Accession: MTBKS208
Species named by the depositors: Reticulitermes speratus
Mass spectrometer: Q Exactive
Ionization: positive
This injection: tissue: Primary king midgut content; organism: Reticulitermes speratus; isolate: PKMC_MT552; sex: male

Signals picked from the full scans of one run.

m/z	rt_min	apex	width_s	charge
321.2059	10.75	2.1e4	45	-
298.2740	10.78	2.2e4	15	-
271.1440	10.78	2.2e4	54	-
358.9953	10.81	4.1e4	63	-
395.2766	10.81	3.3e4	14	-
437.3239	10.81	3.2e4	105	-
320.2068	10.81	2.5e4	103	-
432.2805	10.81	2.1e4	15	-
245.1747	10.85	2.1e4	26	-
293.9859	10.89	2.1e4	53	-
835.2394	10.93	2.3e4	73	-
349.9468	10.96	3.4e4	110	-
342.9038	10.96	2.7e4	25	-
634.4529	10.96	2.5e4	19	-
415.3418	11.05	3.9e4	162	-
304.2663	11.08	4.0e4	40	-
375.8981	11.08	2.2e4	29	-
247.0865	11.08	2.2e4	67	-
274.0178	11.10	2.3e4	192	-
490.3178	11.13	4.7e4	22	-
533.8425	11.13	3.7e4	15	-
590.4263	11.13	2.8e4	23	-
465.1448	11.13	2.7e4	15	-
281.2474	11.13	2.2e4	145	-
323.9570	11.13	2.0e4	45	-
266.9381	11.17	2.9e4	54	-
478.2929	11.17	2.5e4	8	-
279.0237	11.17	2.2e4	191	-
546.4003	11.20	3.1e4	15	-
565.3631	11.20	2.9e4	54	-
311.9300	11.27	2.6e4	33	-
502.3741	11.27	2.3e4	13	-
283.2253	11.27	2.3e4	33	-
291.2318	11.27	2.0e4	31	-
359.9469	11.30	2.5e4	58	-
259.0788	11.33	7.4e4	1126	-
335.2220	11.33	2.3e4	43	-
440.2772	11.37	4.1e4	11	-
653.4147	11.37	2.6e4	22	-
272.2584	11.39	2.3e4	15	-
512.3311	11.39	2.1e4	7	-
297.2424	11.42	2.9e4	66	-
317.9357	11.48	2.5e4	29	-
430.2668	11.48	2.1e4	22	-
306.8943	11.51	2.2e4	83	-
446.2907	11.54	6.1e4	39	-
377.8635	11.54	2.2e4	103	-
401.7637	11.54	2.2e4	46	-
429.2636	11.57	5.8e4	33	-
304.2663	11.57	3.7e4	20	-
573.9004	11.60	4.3e4	37	-
283.2058	11.60	2.1e4	7	-
379.7507	11.63	2.3e4	11	-
296.9709	11.66	2.7e4	55	-
350.0603	11.72	4.1e4	148	-
267.0087	11.72	2.6e4	94	-
385.9908	11.72	2.3e4	22	-
239.1278	11.75	2.7e4	55	-
555.3540	11.79	2.5e4	23	-
380.9484	11.82	2.0e4	18	-
485.8344	11.85	4.5e4	16	-
240.9302	11.85	2.7e4	14	-
381.8404	11.85	2.4e4	12	-
359.8725	11.85	2.3e4	42	-
414.2695	11.85	2.2e4	41	-
375.8628	11.88	6.3e4	10	-
331.9150	11.88	4.2e4	14	-
332.9112	11.88	3.6e4	31	-
305.8993	11.88	3.4e4	25	-
286.8918	11.88	3.1e4	32	-
407.8912	11.88	2.7e4	59	-
288.9931	11.88	2.7e4	19	-
353.8810	11.88	2.6e4	14	-
358.8760	11.88	2.5e4	40	-
472.8053	11.88	2.5e4	16	-
402.8222	11.88	2.3e4	83	-
374.8290	11.88	2.3e4	73	-
277.9387	11.88	2.2e4	104	-
433.8787	11.88	2.2e4	54	-
342.9034	11.96	2.1e4	15	-
348.2294	12.03	6.3e4	10	-
349.2373	12.03	5.6e4	10	-
530.2880	12.03	4.2e4	9	-
261.2214	12.03	3.2e4	8	-
256.2635	12.03	2.1e4	18	-
318.1531	12.10	2.4e4	55	-
653.4152	12.10	2.3e4	76	-
239.0083	12.10	2.0e4	12	-
334.3104	12.12	5.3e4	12	-
304.2665	12.12	4.0e4	26	-
335.2220	12.12	2.3e4	104	-
327.9533	12.12	2.1e4	50	-
225.1023	12.16	3.3e4	210	-
317.9851	12.19	6.5e4	96	-
290.9473	12.19	3.2e4	43	-
422.2900	12.19	3.1e4	49	-
347.9024	12.19	2.5e4	96	-
439.8917	12.19	2.5e4	38	-
556.4421	12.23	3.0e4	23	-
346.9387	12.23	2.5e4	37	-
273.2212	12.26	2.3e4	18	-
460.8745	12.26	2.3e4	59	-
487.8345	12.26	2.2e4	31	-
301.2162	12.30	3.6e4	10	-
433.2147	12.30	2.1e4	23	-
291.9908	12.33	3.6e4	26	-
828.5166	12.33	2.0e4	12	-
512.4159	12.36	3.3e4	14	-
573.9002	12.36	2.2e4	7	-
294.1486	12.36	2.0e4	75	-
304.2657	12.39	3.5e4	19	-
414.2696	12.39	2.2e4	147	-
436.3418	12.39	2.1e4	9	-
570.4214	12.46	3.4e4	11	-
328.2847	12.46	2.4e4	156	-
468.3896	12.49	4.6e4	13	-
417.8466	12.49	4.2e4	19	-
314.8500	12.49	3.1e4	13	-
512.3309	12.49	2.7e4	23	-
435.9203	12.49	2.5e4	77	-
398.8116	12.49	2.5e4	29	-
342.9037	12.52	2.9e4	24	-
273.9167	12.52	2.1e4	150	-
724.4399	12.55	5.7e4	26	-
688.5211	12.55	2.4e4	8	-
526.3954	12.58	6.1e4	9	-
452.8253	12.58	2.1e4	13	-
424.3634	12.62	2.6e4	27	-
676.2976	12.62	2.3e4	73	-
644.4946	12.65	4.2e4	7	-
304.2660	12.65	3.5e4	20	-
289.9269	12.65	2.1e4	66	-
482.3689	12.68	7.7e4	8	-
328.3572	12.68	3.1e4	8	-
259.9657	12.70	4.7e4	25	-
350.9824	12.70	4.6e4	48	-
273.2211	12.70	4.2e4	12	-
573.9002	12.70	3.4e4	29	-
600.4686	12.73	3.9e4	11	-
255.2107	12.73	2.4e4	8	-
229.1435	12.73	2.3e4	34	-
239.1430	12.73	2.1e4	180	-
315.1413	12.75	3.0e4	49	-
377.0183	12.75	2.0e4	38	-
401.7637	12.79	2.6e4	27	-
396.4031	12.82	4.8e4	6	-
296.9711	12.82	2.2e4	63	-
434.8525	12.82	2.2e4	126	-
426.3576	12.86	6.6e4	14	-
740.4643	12.86	3.2e4	55	-
318.2273	12.86	2.5e4	33	-
556.4425	12.89	5.7e4	14	1
345.0180	12.89	2.7e4	73	-
303.2167	12.89	2.6e4	57	-
282.2791	12.96	4.3e4	99	-
659.2715	12.96	3.7e4	87	-
658.3204	13.03	3.6e4	12	-
368.2196	13.03	3.4e4	9	-
356.8794	13.03	2.1e4	103	-
512.4160	13.07	5.7e4	13	-
350.2900	13.07	4.3e4	10	-
437.3239	13.07	2.8e4	97	-
476.3067	13.07	2.4e4	200	-
362.8784	13.10	2.2e4	53	-
304.2665	13.13	4.2e4	23	-
659.5138	13.13	2.1e4	20	-
468.3897	13.17	7.7e4	12	-
289.2367	13.17	2.1e4	49	-
342.9036	13.21	2.5e4	15	-
834.2394	13.23	3.9e4	137	-
314.9434	13.23	3.7e4	71	-
512.3309	13.23	2.9e4	55	-
682.3930	13.27	3.6e4	18	-
266.9380	13.27	2.8e4	14	-
480.2343	13.27	2.4e4	23	-
294.1487	13.29	2.1e4	25	-
424.3633	13.34	7.2e4	12	1
463.1306	13.37	4.0e4	16	-
386.2536	13.37	2.2e4	300	-
362.2450	13.37	2.1e4	11	-
480.1573	13.40	5.9e4	9	-
318.8866	13.40	5.4e4	10	-
297.0824	13.40	2.4e4	86	-
285.2212	13.40	2.2e4	36	-
347.9462	13.43	6.0e4	16	-
485.8344	13.43	4.1e4	10	-
363.2528	13.43	3.8e4	10	-
320.8861	13.43	2.6e4	77	-
496.8213	13.43	2.2e4	19	-
499.2052	13.43	2.1e4	29	-
472.8054	13.43	2.0e4	13	-
658.3201	13.47	3.5e4	12	-
380.3369	13.47	2.6e4	13	-
790.5887	13.47	2.5e4	77	-
306.8943	13.47	2.2e4	86	-
488.3249	13.47	2.0e4	8	-
336.3260	13.51	7.7e4	12	1
423.7769	13.53	4.3e4	20	-
282.9048	13.53	2.2e4	155	-
380.9482	13.56	2.2e4	63	-
724.4399	13.59	5.5e4	28	1
615.4872	13.59	2.1e4	26	-
432.2804	13.62	2.9e4	52	-
317.9356	13.62	2.4e4	155	-
439.8916	13.62	2.2e4	45	-
319.2842	13.62	2.1e4	10	-
336.3107	13.68	3.6e4	12	-
496.3400	13.68	3.3e4	23	-
565.3626	13.68	2.5e4	44	-
702.5370	13.70	4.3e4	14	-
408.2928	13.70	2.5e4	9	-
251.0005	13.73	2.4e4	57	-
323.9318	13.73	2.3e4	70	-
246.1700	13.73	2.3e4	67	-
292.2845	13.77	9.5e4	11	1
355.2843	13.77	2.3e4	105	-
746.5628	13.80	3.2e4	65	-
446.1203	13.80	2.4e4	102	-
395.2768	13.80	2.1e4	17	-
334.9119	13.84	2.4e4	38	-
403.8196	13.84	2.2e4	24	-
335.2220	13.91	2.5e4	37	-
828.5164	13.91	2.1e4	41	-
295.1496	13.96	2.3e4	39	-
350.3264	13.98	5.4e4	42	1
615.4873	13.98	3.0e4	31	-
658.3206	14.02	5.0e4	11	-
393.0656	14.02	2.3e4	20	-
293.9859	14.08	2.1e4	37	-
376.3187	14.11	7.0e4	9	-
658.5104	14.11	6.0e4	20	1
682.3935	14.11	2.5e4	43	-
306.3001	14.13	8.4e4	56	1
480.3085	14.13	8.3e4	13	-
289.2736	14.13	7.5e4	40	-
328.0114	14.13	3.6e4	61	-
296.9710	14.17	2.2e4	12	-
304.2665	14.21	4.0e4	32	-
239.1641	14.21	2.1e4	58	-
614.4840	14.26	7.6e4	35	-
376.3060	14.26	2.1e4	23	-
321.2060	14.30	2.4e4	218	-
447.2304	14.30	2.4e4	40	-
271.1441	14.30	2.2e4	30	-
234.9278	14.33	2.1e4	34	-
450.8259	14.36	2.2e4	30	-
653.4152	14.39	2.9e4	89	-
412.3786	14.39	2.1e4	16	-
570.4579	14.41	8.9e4	28	1
336.3260	14.41	5.8e4	13	-
380.0169	14.41	2.4e4	105	-
296.9710	14.44	2.3e4	60	-
658.3203	14.48	5.4e4	8	-
357.9270	14.48	4.0e4	160	-
341.9046	14.48	2.8e4	44	-
375.8978	14.48	2.4e4	43	-
249.2060	14.52	2.5e4	43	-
522.3557	14.54	5.8e4	21	1
374.3027	14.57	3.2e4	10	-
435.9205	14.57	2.2e4	51	-
390.2767	14.57	2.1e4	7	-
527.4352	14.60	4.0e4	14	-
369.9282	14.60	3.6e4	9	-
401.7639	14.64	2.9e4	36	-
387.9517	14.64	2.4e4	34	-
458.8736	14.64	2.2e4	43	-
512.3308	14.67	2.7e4	69	-
266.9380	14.70	3.4e4	15	-
513.8426	14.70	3.2e4	14	-
480.2339	14.73	3.3e4	21	-
251.0370	14.73	3.0e4	27	-
483.4087	14.77	3.4e4	34	-
285.9690	14.77	2.7e4	39	-
676.2984	14.77	2.5e4	34	-
237.1485	14.77	2.2e4	34	-
245.1747	14.77	2.2e4	103	-
292.0283	14.77	2.1e4	49	-
245.2263	14.80	6.1e4	11	-
318.2192	14.80	5.3e4	10	-
302.2454	14.80	3.6e4	10	-
761.2208	14.80	3.5e4	134	-
916.5700	14.83	4.5e4	21	-
345.0181	14.83	3.1e4	142	-
344.0345	14.83	2.2e4	81	-
492.3239	14.87	4.8e4	7	-
333.9743	14.87	3.6e4	67	-
251.1277	14.87	2.0e4	29	-
438.3791	14.89	8.6e4	33	1
499.2054	14.89	3.1e4	57	-
343.1734	14.92	3.1e4	54	-
312.3625	14.98	3.2e4	20	-
305.2154	14.98	2.6e4	67	-
231.1592	14.98	2.2e4	30	-
828.5177	14.98	2.2e4	35	-
480.3089	15.01	4.5e4	21	-
674.4394	15.01	3.4e4	37	-
833.2418	15.05	4.2e4	115	-
555.3536	15.05	2.1e4	25	-
238.9072	15.07	3.4e4	30	-
415.3419	15.07	2.3e4	53	-
374.8648	15.07	2.1e4	44	-
356.8794	15.11	2.2e4	35	-
394.3527	15.14	5.0e4	13	-
298.8774	15.14	4.5e4	11	-
316.9392	15.14	2.4e4	27	-
746.5620	15.14	2.2e4	22	-
530.2855	15.17	5.2e4	11	-
395.2769	15.17	2.6e4	67	-
299.2580	15.17	2.5e4	162	-
474.1357	15.20	2.4e4	38	-
304.2663	15.28	3.8e4	21	-
314.8501	15.35	2.5e4	136	-
351.0048	15.35	2.1e4	57	-
407.8914	15.38	2.2e4	30	-
346.9495	15.38	2.1e4	91	-
687.2022	15.42	2.3e4	33	-
458.8737	15.42	2.2e4	44	-
290.9471	15.47	2.2e4	77	-
417.8469	15.50	2.7e4	40	-
436.3421	15.53	2.7e4	37	-
318.2277	15.53	2.3e4	10	-
283.2254	15.53	2.3e4	59	-
292.0282	15.53	2.2e4	74	-
317.9356	15.53	2.1e4	45	-
252.1465	15.53	2.0e4	34	-
677.4497	15.58	2.3e4	9	-
404.3372	15.58	2.3e4	11	-
346.9843	15.58	2.3e4	66	-
434.8527	15.64	2.5e4	84	-
234.9275	15.67	2.4e4	19	-
512.3308	15.71	2.2e4	11	-
476.3066	15.74	2.3e4	135	-
794.3247	15.74	2.3e4	13	-
746.5628	15.74	2.2e4	28	-
323.9571	15.74	2.1e4	36	-
703.4657	15.79	7.1e4	10	1
573.9006	15.79	5.1e4	52	-
474.8049	15.79	2.4e4	10	-
740.4643	15.82	2.5e4	89	-
372.2567	15.85	9.0e4	10	-
389.2830	15.85	5.8e4	8	1
393.0658	15.85	2.5e4	17	-
672.5262	15.85	2.3e4	26	-
349.9973	15.85	2.3e4	48	-
285.2212	15.88	2.9e4	20	-
394.2386	15.88	2.9e4	8	-
446.1204	15.88	2.2e4	58	-
296.9709	15.88	2.1e4	52	-
374.8647	15.88	2.1e4	48	-
555.3538	15.91	2.4e4	28	-
414.2695	15.91	2.0e4	61	-
350.8925	15.91	2.0e4	32	-
371.9290	15.91	2.0e4	30	-
382.8378	15.98	5.1e4	46	-
366.8650	15.98	4.9e4	14	-
329.9181	15.98	4.6e4	19	-
234.9466	15.98	3.1e4	19	-
325.1777	15.98	2.7e4	55	-
407.8912	15.98	2.4e4	30	-
305.8991	15.98	2.3e4	30	-
346.9495	15.98	2.2e4	16	-
422.2901	15.98	2.2e4	87	-
353.8342	15.98	2.2e4	22	-
302.9143	15.98	2.1e4	12	-
255.9441	16.02	3.4e4	142	-
369.9283	16.02	3.1e4	14	-
357.2358	16.02	2.7e4	22	-
653.4152	16.02	2.3e4	48	-
583.3860	16.05	3.9e4	10	-
628.4998	16.05	3.7e4	14	-
274.0178	16.05	2.3e4	171	-
280.2634	16.05	2.2e4	26	-
355.2843	16.05	2.1e4	73	-
273.2211	16.09	5.6e4	13	-
425.9146	16.09	2.2e4	40	-
285.1541	16.11	2.0e4	10	-
687.2018	16.14	2.7e4	32	-
288.9218	16.18	3.8e4	110	-
658.5099	16.18	2.2e4	40	-
430.3892	16.20	3.1e4	62	-
313.1433	16.20	2.3e4	20	-
428.3735	16.20	2.3e4	18	-
573.9004	16.23	3.9e4	16	-
304.2664	16.23	3.8e4	38	-
300.2897	16.23	3.3e4	14	-
703.4663	16.25	8.6e4	13	1
533.8427	16.25	3.8e4	16	-
360.9547	16.25	2.7e4	46	-
308.0131	16.25	2.2e4	84	-
355.1056	16.29	2.1e4	62	-
236.9074	16.32	3.7e4	13	-
458.8734	16.32	3.2e4	12	-
322.8683	16.32	2.4e4	25	-
284.3312	16.34	5.6e4	13	-
359.9937	16.34	4.1e4	226	-
387.9516	16.34	2.8e4	63	-
483.7930	16.38	2.1e4	13	-
344.2792	16.41	6.4e4	9	-
540.4471	16.44	5.6e4	33	-
295.0036	16.47	7.7e4	1191	-
